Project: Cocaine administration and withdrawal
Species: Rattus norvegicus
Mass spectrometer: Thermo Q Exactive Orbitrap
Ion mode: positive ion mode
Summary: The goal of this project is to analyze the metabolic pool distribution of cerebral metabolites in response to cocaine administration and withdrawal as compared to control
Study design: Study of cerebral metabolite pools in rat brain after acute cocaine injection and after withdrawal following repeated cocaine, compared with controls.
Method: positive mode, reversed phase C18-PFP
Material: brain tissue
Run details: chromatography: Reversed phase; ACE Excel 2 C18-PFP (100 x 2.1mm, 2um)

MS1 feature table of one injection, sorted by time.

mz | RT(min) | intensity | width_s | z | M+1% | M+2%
872.5 | 2.92 | 3.6e4 | 6 | - | - | -
923.5 | 2.92 | 3.5e4 | 10 | - | - | -
755.6 | 2.93 | 1.3e5 | 2 | - | - | -
909.9 | 2.93 | 6.5e4 | 2 | - | - | -
686.9 | 2.93 | 5.9e4 | 5 | - | - | -
864.0 | 2.93 | 5.2e4 | 2 | - | - | -
477.9 | 2.93 | 5.0e4 | 4 | - | - | -
908.3 | 2.93 | 4.9e4 | 6 | - | - | -
984.6 | 2.93 | 4.6e4 | 2 | - | - | -
956.0 | 2.93 | 4.1e4 | 4 | - | - | -
803.8 | 2.93 | 4.1e4 | 2 | - | - | -
827.6 | 2.93 | 4.0e4 | 7 | - | - | -
663.9 | 2.93 | 3.8e4 | 3 | - | - | -
945.7 | 2.93 | 3.3e4 | 3 | - | - | -
567.2 | 2.93 | 1.4e5 | 2 | - | - | -
885.9 | 2.93 | 1.1e5 | 2 | - | - | -
970.5 | 2.93 | 9.6e4 | 2 | - | - | -
997.3 | 2.93 | 7.8e4 | 2 | - | - | -
900.1 | 2.93 | 7.7e4 | 2 | - | - | -
727.6 | 2.93 | 6.0e4 | 3 | - | - | -
794.4 | 2.93 | 5.9e4 | 2 | - | - | -
142.2 | 2.93 | 5.8e4 | 2 | - | - | -
735.5 | 2.93 | 5.5e4 | 3 | 1 | 63 | -
850.1 | 2.93 | 5.3e4 | 3 | - | - | -
864.6 | 2.93 | 5.0e4 | 3 | - | - | -
453.8 | 2.93 | 4.9e4 | 3 | - | - | -
772.7 | 2.93 | 4.5e4 | 2 | - | - | -
726.7 | 2.93 | 4.3e4 | 5 | - | - | -
236.1 | 2.93 | 4.0e4 | 2 | - | - | -
985.1 | 2.93 | 3.9e4 | 6 | - | - | -
944.8 | 2.93 | 3.2e4 | 15 | - | - | -
648.5 | 2.94 | 1.3e5 | 3 | - | - | -
752.2 | 2.94 | 9.4e4 | 2 | - | - | -
233.1 | 2.94 | 9.4e4 | 2 | - | - | -
882.9 | 2.94 | 9.1e4 | 4 | - | - | -
727.1 | 2.94 | 8.6e4 | 3 | - | - | -
639.6 | 2.94 | 7.9e4 | 3 | - | - | -
740.6 | 2.94 | 7.5e4 | 2 | - | - | -
706.2 | 2.94 | 7.1e4 | 2 | - | - | -
890.5 | 2.94 | 6.9e4 | 4 | - | - | -
689.8 | 2.94 | 6.9e4 | 3 | 1 | 69 | -
876.0 | 2.94 | 6.3e4 | 4 | - | - | -
593.6 | 2.94 | 4.7e4 | 3 | - | - | -
307.3 | 2.94 | 4.6e4 | 2 | - | - | -
845.3 | 2.94 | 4.3e4 | 2 | - | - | -
938.7 | 2.94 | 4.2e4 | 4 | 1 | 75 | -
981.7 | 2.94 | 4.0e4 | 3 | 1 | 44 | -
896.7 | 2.94 | 4.0e4 | 3 | - | - | -
719.5 | 2.94 | 3.9e4 | 7 | - | - | -
935.0 | 2.94 | 3.9e4 | 4 | - | - | -
629.3 | 2.94 | 3.7e4 | 7 | - | - | -
589.6 | 2.94 | 3.6e4 | 2 | - | - | -
613.9 | 2.95 | 1.2e5 | 3 | - | - | -
703.9 | 2.95 | 1.2e5 | 3 | - | - | -
753.2 | 2.95 | 9.2e4 | 2 | - | - | -
657.1 | 2.95 | 7.1e4 | 5 | - | - | -
783.8 | 2.95 | 7.1e4 | 4 | - | - | -
971.9 | 2.95 | 6.0e4 | 2 | - | - | -
902.0 | 2.95 | 5.8e4 | 4 | - | - | -
893.8 | 2.95 | 5.5e4 | 3 | - | - | -
941.6 | 2.95 | 5.4e4 | 3 | 1 | 90 | -
680.2 | 2.95 | 5.4e4 | 3 | - | - | -
437.5 | 2.95 | 5.4e4 | 2 | - | - | -
939.2 | 2.95 | 5.1e4 | 7 | - | - | -
633.4 | 2.95 | 5.0e4 | 4 | - | - | -
796.3 | 2.95 | 5.0e4 | 2 | - | - | -
631.6 | 2.95 | 4.7e4 | 8 | - | - | -
707.5 | 2.95 | 4.6e4 | 3 | - | - | -
994.3 | 2.95 | 4.6e4 | 4 | - | - | -
737.3 | 2.95 | 4.5e4 | 4 | - | - | -
836.0 | 2.95 | 4.2e4 | 3 | - | - | -
710.5 | 2.95 | 4.0e4 | 4 | - | - | -
144.3 | 2.95 | 3.8e4 | 8 | - | - | -
920.9 | 2.95 | 3.8e4 | 4 | - | - | -
791.5 | 2.95 | 3.7e4 | 4 | - | - | -
899.5 | 2.95 | 3.6e4 | 2 | - | - | -
918.0 | 2.95 | 1.3e5 | 4 | - | - | -
588.2 | 2.95 | 1.3e5 | 4 | - | - | -
746.2 | 2.95 | 1.1e5 | 3 | 1 | 50 | -
705.2 | 2.95 | 9.6e4 | 4 | - | - | -
712.7 | 2.95 | 6.9e4 | 5 | - | - | -
728.6 | 2.95 | 5.8e4 | 2 | - | - | -
602.3 | 2.95 | 5.6e4 | 2 | - | - | -
936.5 | 2.95 | 5.3e4 | 4 | 1 | 31 | -
716.1 | 2.95 | 4.5e4 | 3 | - | - | -
184.2 | 2.95 | 4.1e4 | 2 | - | - | -
775.9 | 2.95 | 4.1e4 | 2 | - | - | -
753.8 | 2.95 | 3.8e4 | 3 | - | - | -
931.2 | 2.95 | 3.3e4 | 6 | - | - | -
612.7 | 2.96 | 1.1e5 | 5 | - | - | -
615.0 | 2.96 | 1.0e5 | 2 | - | - | -
814.0 | 2.96 | 9.1e4 | 3 | 1 | 41 | -
977.3 | 2.96 | 6.4e4 | 4 | - | - | -
610.1 | 2.96 | 6.4e4 | 3 | - | - | -
621.9 | 2.96 | 5.7e4 | 3 | - | - | -
491.1 | 2.96 | 5.4e4 | 2 | - | - | -
543.4 | 2.96 | 5.2e4 | 4 | - | - | -
767.5 | 2.96 | 5.1e4 | 4 | - | - | -
714.6 | 2.96 | 4.8e4 | 11 | - | - | -
888.2 | 2.96 | 4.8e4 | 2 | - | - | -
760.3 | 2.96 | 4.0e4 | 2 | - | - | -
693.6 | 2.96 | 4.0e4 | 6 | - | - | -
716.6 | 2.96 | 3.9e4 | 4 | - | - | -
706.5 | 2.96 | 3.8e4 | 5 | - | - | -
644.4 | 2.96 | 3.6e4 | 3 | - | - | -
651.6 | 2.97 | 1.3e5 | 3 | - | - | -
806.7 | 2.97 | 1.1e5 | 4 | - | - | -
605.6 | 2.97 | 1.0e5 | 2 | 1 | 43 | -
645.4 | 2.97 | 8.2e4 | 2 | - | - | -
666.7 | 2.97 | 8.1e4 | 3 | - | - | -
819.1 | 2.97 | 7.5e4 | 2 | - | - | -
615.7 | 2.97 | 6.5e4 | 3 | - | - | -
341.4 | 2.97 | 6.0e4 | 3 | - | - | -
630.8 | 2.97 | 5.8e4 | 7 | - | - | -
623.0 | 2.97 | 5.3e4 | 4 | - | - | -
860.7 | 2.97 | 5.0e4 | 3 | - | - | -
209.2 | 2.97 | 4.3e4 | 2 | - | - | -
785.2 | 2.97 | 4.1e4 | 3 | - | - | -
672.2 | 2.97 | 3.8e4 | 4 | - | - | -
898.3 | 2.97 | 3.8e4 | 3 | - | - | -
698.3 | 2.97 | 3.5e4 | 5 | - | - | -
342.4 | 2.97 | 3.5e4 | 2 | - | - | -
675.1 | 2.97 | 3.2e4 | 8 | - | - | -
612.2 | 2.98 | 1.4e5 | 3 | - | - | -
813.7 | 2.98 | 1.3e5 | 5 | 1 | 62 | -
605.2 | 2.98 | 1.2e5 | 2 | 1 | 38 | -
601.6 | 2.98 | 9.5e4 | 2 | - | - | -
732.8 | 2.98 | 8.8e4 | 2 | 1 | 48 | -
845.7 | 2.98 | 6.2e4 | 4 | 1 | 72 | -
261.8 | 2.98 | 6.0e4 | 2 | - | - | -
659.8 | 2.98 | 5.7e4 | 4 | - | - | -
660.6 | 2.98 | 5.4e4 | 2 | - | - | -
686.3 | 2.98 | 5.2e4 | 4 | - | - | -
830.6 | 2.98 | 5.0e4 | 2 | - | - | -
742.6 | 2.98 | 4.9e4 | 4 | - | - | -
869.8 | 2.98 | 4.9e4 | 3 | 1 | 79 | -
900.9 | 2.98 | 4.5e4 | 2 | - | - | -
915.6 | 2.98 | 4.4e4 | 5 | 1 | 77 | -
580.4 | 2.98 | 3.4e4 | 3 | - | - | -
591.7 | 2.98 | 1.4e5 | 3 | - | - | -
723.4 | 2.98 | 1.1e5 | 2 | - | - | -
632.7 | 2.98 | 1.0e5 | 3 | 1 | 57 | -
653.7 | 2.98 | 7.8e4 | 4 | - | - | -
886.7 | 2.98 | 6.8e4 | 4 | - | - | -
858.0 | 2.98 | 4.5e4 | 4 | 1 | 79 | -
668.2 | 2.98 | 4.5e4 | 3 | - | - | -
243.1 | 2.98 | 4.5e4 | 2 | - | - | -
950.5 | 2.98 | 4.2e4 | 6 | - | - | -
621.1 | 2.98 | 3.9e4 | 4 | - | - | -
943.1 | 2.98 | 3.7e4 | 4 | - | - | -
262.2 | 2.98 | 3.6e4 | 3 | - | - | -
319.4 | 2.98 | 3.6e4 | 4 | - | - | -
469.0 | 2.98 | 3.5e4 | 3 | - | - | -
278.5 | 2.98 | 3.4e4 | 1 | - | - | -
800.4 | 2.99 | 1.2e5 | 6 | 1 | 43 | -
722.2 | 2.99 | 1.1e5 | 2 | - | - | -
843.2 | 2.99 | 8.6e4 | 4 | 1 | 55 | -
254.1 | 2.99 | 7.3e4 | 2 | - | - | -
732.0 | 2.99 | 5.5e4 | 4 | - | - | -
868.9 | 2.99 | 5.0e4 | 6 | - | - | -
671.7 | 2.99 | 4.6e4 | 7 | - | - | -
976.9 | 2.99 | 3.8e4 | 5 | - | - | -
210.1 | 2.99 | 3.6e4 | 23 | - | - | -
531.8 | 3.00 | 1.1e5 | 2 | - | - | -
758.2 | 3.00 | 1.1e5 | 5 | - | - | -
695.5 | 3.00 | 6.4e4 | 4 | - | - | -
928.1 | 3.00 | 5.2e4 | 3 | - | - | -
688.8 | 3.00 | 5.1e4 | 5 | - | - | -
617.9 | 3.00 | 4.3e4 | 3 | - | - | -
586.2 | 3.00 | 3.9e4 | 4 | - | - | -
649.7 | 3.00 | 3.7e4 | 4 | - | - | -
913.9 | 3.00 | 3.5e4 | 6 | - | - | -
796.8 | 3.00 | 3.5e4 | 2 | - | - | -
607.0 | 3.00 | 1.3e5 | 3 | - | - | -
856.4 | 3.00 | 8.8e4 | 3 | - | - | -
603.4 | 3.00 | 6.9e4 | 7 | - | - | -
840.4 | 3.00 | 5.5e4 | 5 | - | - | -
887.4 | 3.00 | 4.9e4 | 3 | - | - | -
667.3 | 3.00 | 3.4e4 | 6 | - | - | -
600.7 | 3.01 | 1.3e5 | 3 | - | - | -
597.6 | 3.01 | 9.8e4 | 3 | - | - | -
801.8 | 3.01 | 9.1e4 | 3 | - | - | -
611.6 | 3.01 | 8.2e4 | 4 | - | - | -
826.7 | 3.01 | 5.3e4 | 4 | - | - | -
863.7 | 3.01 | 3.7e4 | 8 | - | - | -
662.1 | 3.01 | 3.5e4 | 2 | - | - | -
609.0 | 3.02 | 1.0e5 | 5 | - | - | -
216.1 | 3.02 | 7.9e4 | 2 | - | - | -
784.1 | 3.02 | 7.8e4 | 7 | - | - | -
279.3 | 3.02 | 7.4e4 | 2 | - | - | -
627.6 | 3.02 | 6.8e4 | 2 | - | - | -
619.6 | 3.02 | 5.7e4 | 3 | 1 | 47 | -
280.3 | 3.02 | 5.2e4 | 2 | - | - | -
845.3 | 3.02 | 4.7e4 | 5 | - | - | -
569.2 | 3.02 | 4.4e4 | 3 | - | - | -
848.1 | 3.02 | 4.3e4 | 3 | - | - | -
720.8 | 3.02 | 4.0e4 | 7 | - | - | -
889.5 | 3.02 | 3.8e4 | 2 | - | - | -
870.3 | 3.02 | 3.6e4 | 3 | - | - | -
657.4 | 3.02 | 3.6e4 | 4 | - | - | -
